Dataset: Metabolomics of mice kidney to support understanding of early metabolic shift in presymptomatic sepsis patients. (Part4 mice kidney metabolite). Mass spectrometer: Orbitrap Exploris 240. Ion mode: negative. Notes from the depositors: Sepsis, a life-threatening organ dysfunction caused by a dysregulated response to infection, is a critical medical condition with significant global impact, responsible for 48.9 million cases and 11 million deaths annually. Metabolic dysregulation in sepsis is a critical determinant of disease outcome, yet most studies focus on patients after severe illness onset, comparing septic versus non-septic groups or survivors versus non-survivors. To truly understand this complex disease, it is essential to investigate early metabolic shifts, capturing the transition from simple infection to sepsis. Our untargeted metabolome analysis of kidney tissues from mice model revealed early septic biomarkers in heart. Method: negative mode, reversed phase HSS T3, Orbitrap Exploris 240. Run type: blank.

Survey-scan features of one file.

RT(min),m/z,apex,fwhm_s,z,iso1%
4.51,239.931,4.0e4,4,-,-
4.51,332.796,2.6e4,38,-,-
4.52,191.020,4.1e4,23,-,-
4.52,185.962,2.9e4,4,-,-
4.60,216.870,4.2e4,86,-,-
4.62,227.902,2.8e4,11,-,-
4.62,673.705,2.7e4,16,-,-
4.64,611.718,4.3e4,37,-,-
4.64,646.686,3.2e4,41,-,-
4.67,217.871,3.1e4,10,-,-
4.69,184.856,4.2e4,79,-,-
4.70,216.872,3.9e4,13,-,-
4.78,217.871,2.7e4,15,-,-
4.79,137.036,3.2e4,12,-,-
4.80,257.819,1.0e5,74,-,-
4.80,255.822,1.0e5,74,-,-
4.83,199.805,1.1e5,74,-,-
4.83,273.827,4.2e4,74,-,-
4.83,179.842,4.1e4,78,-,-
4.83,275.824,3.9e4,75,-,-
4.83,232.859,3.9e4,74,-,-
4.83,278.829,2.7e4,17,-,-
4.83,159.855,2.4e4,84,-,-
4.85,235.944,5.1e4,4,-,-
4.85,253.955,4.1e4,4,-,-
4.85,225.916,3.6e4,5,-,-
4.86,159.860,4.2e4,85,-,-
4.89,215.905,3.4e4,84,-,-
4.90,247.885,2.4e4,62,-,-
4.94,102.934,7.8e4,35,-,-
4.96,203.844,6.0e4,84,-,-
5.00,102.933,5.6e4,3,-,-
5.01,229.902,4.7e4,25,-,-
5.01,201.802,2.3e4,26,-,-
5.02,134.895,5.0e4,9,-,-
5.02,186.853,3.2e4,63,-,-
5.02,200.859,2.8e4,7,-,-
5.02,241.914,2.4e4,23,-,-
5.02,220.845,2.3e4,48,-,-
5.05,102.934,6.8e4,3,-,-
